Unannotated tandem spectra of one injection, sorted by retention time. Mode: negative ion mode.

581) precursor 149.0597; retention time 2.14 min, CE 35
{"mz": [149.0597, 79.9560, 105.0698, 121.0646, 78.9578, 131.0493], "intensity": [100, 27, 20, 12, 9, 8]}

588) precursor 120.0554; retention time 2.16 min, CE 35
{"mz": [120.0555, 65.0132, 92.0492, 93.0333, 79.0290, 95.1035, 77.0445, 116.0916, 59.9895], "intensity": [100, 3, 3, 3, 3, 3, 2, 2, 2]}

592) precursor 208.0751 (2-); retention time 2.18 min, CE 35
{"mz": [79.9561, 96.9589, 95.9511, 208.0754], "intensity": [100, 26, 5, 3]}

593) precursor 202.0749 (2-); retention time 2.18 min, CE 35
{"mz": [79.9561, 96.9588, 202.0750, 95.9509, 59.0127, 72.3150, 334.6942, 81.1809, 169.0348, 54.4434, 126.8706, 158.4759, 360.8182, 114.6003, 387.6880, 118.3183, 72.2950, 81.9519, 141.9678, 358.7670, 297.0322, 123.6486], "intensity": [100, 63, 29, 11, 4, 4, 3, 3, 3, 3, 3, 3, 3, 3, 3, 3, 3, 3, 3, 3, 3, 3]}

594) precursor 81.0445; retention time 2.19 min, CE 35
{"mz": [81.0445, 65.0132, 64.0180], "intensity": [100, 19, 5]}

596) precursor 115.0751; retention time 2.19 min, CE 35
{"mz": [115.0752, 78.8877, 104.1420, 87.9743, 51.9896], "intensity": [100, 1, 1, 1, 1]}

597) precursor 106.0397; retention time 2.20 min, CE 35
{"mz": [106.0398, 65.0133, 64.0180, 59.9953, 79.0289], "intensity": [100, 14, 11, 2, 1]}

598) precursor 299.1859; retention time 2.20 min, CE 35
{"mz": [299.1862, 141.0910, 85.0282, 209.1178, 169.0862, 111.0803, 57.0333, 263.1653, 227.1284, 71.0490, 101.0595, 59.0126, 123.0803, 125.0960, 69.0334, 71.0126, 165.1275, 85.0646, 181.1227, 191.1071, 281.1760, 197.1176], "intensity": [100, 35, 15, 7, 6, 4, 3, 3, 2, 2, 2, 2, 2, 2, 2, 2, 2, 2, 2, 2, 1, 1]}

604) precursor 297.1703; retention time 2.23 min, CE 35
{"mz": [297.1704, 141.0910, 85.0282, 153.0911, 169.0862, 96.9589, 209.1177, 57.0334, 129.0546, 59.0126, 69.0333, 97.0282, 109.0646, 83.0489, 261.1499, 125.0960, 71.0126, 227.1284, 123.0804, 279.1604, 217.1594, 97.0646], "intensity": [100, 27, 23, 13, 13, 12, 6, 5, 5, 5, 4, 4, 3, 3, 3, 3, 3, 2, 2, 2, 2, 2]}

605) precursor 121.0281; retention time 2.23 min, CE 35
{"mz": [121.0283, 93.0334, 65.9973, 108.0204, 106.0414], "intensity": [100, 7, 3, 1, 1]}

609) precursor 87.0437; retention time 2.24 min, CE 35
{"mz": [87.0439, 58.8873], "intensity": [100, 3]}

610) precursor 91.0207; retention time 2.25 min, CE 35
{"mz": [74.9895, 91.0208, 50.0024, 75.9610, 59.9660, 64.0180, 59.0126, 76.9688], "intensity": [100, 53, 18, 15, 14, 4, 2, 2]}

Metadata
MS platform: Q Exactive
Time: 96 hours
Setting: Puget Sound seawater, 8 m depth, summer
Latitude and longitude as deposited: 48.15 N, 123.01 W
Treatment: 13C7,15N-labelled homarine
Method: HILIC negative mode DDA
Material: marine particulate matter on filter
Dose: 90 nM
Dataset: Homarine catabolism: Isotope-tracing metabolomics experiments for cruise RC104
